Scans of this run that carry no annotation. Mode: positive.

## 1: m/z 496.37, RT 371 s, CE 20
86.10 | 28
104.11 | 565
105.11 | 30
184.08 | 999
185.08 | 50
478.34 | 45
496.35 | 819

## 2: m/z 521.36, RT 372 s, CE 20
86.10 | 28
104.11 | 679
105.11 | 26
184.08 | 999
185.08 | 40
504.35 | 21
506.37 | 39
521.35 | 53

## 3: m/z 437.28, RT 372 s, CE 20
98.99 | 491
155.02 | 999
173.03 | 349
263.24 | 490
266.29 | 328
337.28 | 935
339.30 | 821

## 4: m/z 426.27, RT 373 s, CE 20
71.09 | 89
81.07 | 47
95.09 | 107
98.99 | 143
109.11 | 63
155.02 | 488
173.03 | 86
239.24 | 83
311.27 | 102
313.28 | 999
314.28 | 167
391.23 | 94
393.25 | 908
394.25 | 148

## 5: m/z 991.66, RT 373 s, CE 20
104.11 | 10
184.08 | 7
496.35 | 121
497.35 | 29
498.35 | 8
599.45 | 12
989.67 | 40
991.68 | 999

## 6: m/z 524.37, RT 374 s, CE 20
86.10 | 27
104.11 | 725
105.11 | 41
184.08 | 999
185.08 | 58
258.12 | 20
506.37 | 43
522.36 | 335
524.38 | 839

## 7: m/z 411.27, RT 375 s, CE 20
95.09 | 303
98.99 | 246
155.02 | 990
184.08 | 282
313.28 | 999
393.25 | 603

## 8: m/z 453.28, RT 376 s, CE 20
95.09 | 173
98.99 | 236
155.02 | 824
173.03 | 220
245.23 | 112
263.24 | 404
337.28 | 999
338.29 | 240
339.30 | 439
341.31 | 147
417.25 | 501
418.25 | 149
419.26 | 449
421.28 | 123

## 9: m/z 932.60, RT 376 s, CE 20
496.35 | 999
497.35 | 254
498.35 | 57
520.35 | 25
522.36 | 68
523.37 | 22
524.38 | 154
525.38 | 46

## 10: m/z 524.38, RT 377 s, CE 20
86.10 | 30
104.11 | 713
105.11 | 39
184.08 | 999
185.08 | 52
506.37 | 43
522.36 | 306
524.38 | 789

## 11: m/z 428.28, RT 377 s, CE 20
71.09 | 98
85.10 | 59
95.09 | 67
98.99 | 123
109.11 | 52
155.02 | 527
173.03 | 96
239.24 | 118
311.26 | 58
313.28 | 939
314.28 | 189
391.23 | 70
393.25 | 999
394.25 | 223

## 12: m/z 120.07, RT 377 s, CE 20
120.07 | 999

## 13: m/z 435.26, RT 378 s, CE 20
98.99 | 355
155.02 | 999
173.03 | 406
263.24 | 488
337.28 | 846
339.30 | 562
417.25 | 397
419.27 | 494

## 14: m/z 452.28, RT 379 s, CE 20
95.09 | 124
98.99 | 189
109.11 | 120
155.02 | 645
173.03 | 202
263.24 | 288
313.28 | 106
337.28 | 999
338.28 | 229
339.30 | 453
340.30 | 99
417.25 | 555
418.26 | 108
419.26 | 385

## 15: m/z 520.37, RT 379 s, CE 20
86.10 | 38
104.11 | 816
105.11 | 25
184.08 | 999
185.08 | 35
504.35 | 38
506.37 | 35
520.35 | 356

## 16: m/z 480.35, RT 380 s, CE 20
86.10 | 86
104.11 | 999
105.12 | 48
125.00 | 30
155.02 | 24
173.03 | 28
184.08 | 332
240.11 | 35
289.26 | 20
341.31 | 60
363.29 | 53
443.26 | 25
464.33 | 34
480.35 | 421

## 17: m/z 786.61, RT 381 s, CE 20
184.08 | 999
496.35 | 193
784.59 | 679
786.62 | 831

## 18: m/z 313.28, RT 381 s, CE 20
313.28 | 999

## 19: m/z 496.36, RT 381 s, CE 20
86.10 | 25
104.11 | 575
105.11 | 30
184.08 | 999
185.08 | 49
478.34 | 47
496.35 | 809

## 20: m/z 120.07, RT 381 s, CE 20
120.07 | 999

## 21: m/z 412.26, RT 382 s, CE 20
155.02 | 999
184.08 | 320
313.28 | 758
393.25 | 679
412.22 | 360

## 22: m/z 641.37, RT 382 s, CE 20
430.30 | 317
432.32 | 999
433.32 | 353
448.31 | 713
449.32 | 355
450.33 | 660
451.33 | 310
624.35 | 388

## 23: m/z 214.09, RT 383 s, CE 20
121.09 | 208
136.08 | 713
151.10 | 999

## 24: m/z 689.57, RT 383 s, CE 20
184.08 | 999
518.33 | 502
689.56 | 634

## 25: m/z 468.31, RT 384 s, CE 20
86.10 | 21
104.11 | 487
105.11 | 33
184.08 | 531
185.08 | 21
285.25 | 26
313.28 | 22
393.25 | 33
450.31 | 57
466.34 | 22
468.32 | 999

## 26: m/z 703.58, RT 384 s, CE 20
184.08 | 999
185.08 | 55
701.57 | 127
703.58 | 427

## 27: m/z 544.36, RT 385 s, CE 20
104.11 | 741
184.08 | 766
526.34 | 42
542.33 | 64
544.35 | 999

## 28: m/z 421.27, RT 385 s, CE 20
155.02 | 999

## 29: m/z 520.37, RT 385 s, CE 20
86.10 | 31
104.11 | 808
105.11 | 22
184.08 | 999
185.08 | 37
504.35 | 31
506.37 | 33
518.33 | 21
520.35 | 345

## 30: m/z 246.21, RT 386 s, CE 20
246.21 | 999

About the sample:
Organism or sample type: Homo sapiens
MS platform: Bruker Impact II QqTOF
Preparation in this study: Serum extracted with methanol and methyl tert-butyl ether, polar phase reconstituted in acetonitrile/water; HILIC (SeQuant ZIC-pHILIC) LC-MS/MS on Bruker Impact II QqTOF, data-dependent acquisition, positive mode.
Material: serum
Method: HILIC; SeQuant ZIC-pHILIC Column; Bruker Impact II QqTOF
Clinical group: compensated NAFLD-related cirrhosis
Sample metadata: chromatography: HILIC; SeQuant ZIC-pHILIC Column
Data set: Cirrhosis-related metabolomics study
